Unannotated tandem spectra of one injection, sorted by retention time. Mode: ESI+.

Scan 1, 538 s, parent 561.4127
281.1664  0.071
282.2808  0.046
283.1872  0.062
310.3124  0.042
327.3371  0.033
337.2454  0.024
339.2505  0.134
340.2591  0.025
559.1308  0.232
559.4022  0.169
559.5153  0.027
561.4124  1.000

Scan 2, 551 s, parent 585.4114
151.1176  0.039
227.1293  0.039
287.1626  0.125
295.2307  0.058
305.1689  0.083
339.2535  0.048
343.2175  0.044
361.2322  1.000
362.2372  0.160
363.2360  0.050
558.0154  0.099
567.4001  0.091
582.6182  0.042
583.3978  0.082
583.5377  0.045
585.4130  0.176

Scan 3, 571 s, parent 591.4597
123.0432  0.028
123.1172  0.025
181.0852  0.025
197.0786  0.024
209.0758  0.025
255.1225  0.026
275.1995  0.036
279.2347  0.023
307.2602  0.172
308.2634  0.035
309.2015  0.041
311.2189  0.218
312.2227  0.032
337.2435  0.021
339.2515  0.767
340.2527  0.135
391.3503  0.021
588.4327  0.031
588.5523  0.188
589.4462  0.159
589.5541  0.049
591.4598  1.000

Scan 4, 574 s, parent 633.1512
80.9480  0.016
167.0578  0.013
183.0603  0.013
197.0810  0.016
223.0605  0.020
225.0565  0.020
287.0029  0.017
299.0772  0.014
301.0572  0.012
355.0731  0.027
356.0743  0.025
357.0698  0.069
358.0675  0.036
361.0276  0.013
373.0985  0.021
429.0886  0.015
630.4564  0.011
633.1498  1.000

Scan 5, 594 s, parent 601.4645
184.8918  0.100
284.8164  0.058
598.4506  0.185
599.4548  0.081
601.4633  1.000

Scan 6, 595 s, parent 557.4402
80.9489  0.054
107.9672  0.059
184.8880  0.118
209.0773  0.032
284.8155  0.030
427.2504  0.031
557.4384  1.000

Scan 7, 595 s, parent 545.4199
184.8911  0.380
242.8476  0.183
263.1632  0.139
265.1784  0.490
284.8155  0.149
298.3462  0.221
528.4794  0.125
543.4306  0.287
545.4211  1.000

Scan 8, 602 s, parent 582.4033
123.0406  0.052
184.8898  0.040
443.3086  0.038
558.0179  0.053
578.6595  0.056
579.6647  0.208
580.5909  0.052
582.4044  1.000

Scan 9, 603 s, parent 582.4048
80.9483  0.097
82.9467  0.060
184.8889  0.150
283.2625  0.062
284.8138  0.069
311.2937  0.074
558.0198  0.067
579.6600  0.167
580.6694  0.074
582.4013  1.000

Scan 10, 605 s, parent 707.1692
209.0746  0.013
223.0593  0.018
225.0555  0.018
281.0490  0.019
285.0124  0.033
286.0098  0.011
287.0085  0.027
299.0590  0.023
300.0696  0.013
301.0568  0.022
343.0222  0.011
355.0695  0.038
356.0699  0.047
357.0676  0.049
358.0738  0.023
359.0281  0.014
361.0273  0.021
371.1042  0.015
374.1021  0.012
431.0819  0.018
705.5234  0.012
707.1700  1.000

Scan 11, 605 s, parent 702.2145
73.0458  0.101
149.0453  0.134
167.0523  0.101
207.0297  0.123
223.0653  0.396
225.0456  0.148
266.9962  0.101
281.0522  0.239
285.0112  0.144
286.0136  0.099
299.0612  0.357
341.0162  0.197
355.0706  1.000
356.0696  0.280
357.0662  0.084
359.0280  0.358
360.0298  0.157
361.0236  0.106
371.0998  0.214
373.0906  0.081
429.0847  0.200
431.0859  0.084

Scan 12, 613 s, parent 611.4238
123.0413  0.078
283.2621  0.200
284.8120  0.113
285.8142  0.066
342.7788  0.054
611.4222  1.000

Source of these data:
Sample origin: Homo sapiens
Acquired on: maXis
Preparation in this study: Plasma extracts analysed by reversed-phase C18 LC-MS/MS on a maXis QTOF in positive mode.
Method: C18 reversed phase, positive mode, maXis QTOF
Material: blood plasma
Study: ONR - Human-Plasma - QTOF
Tags: human, plasma
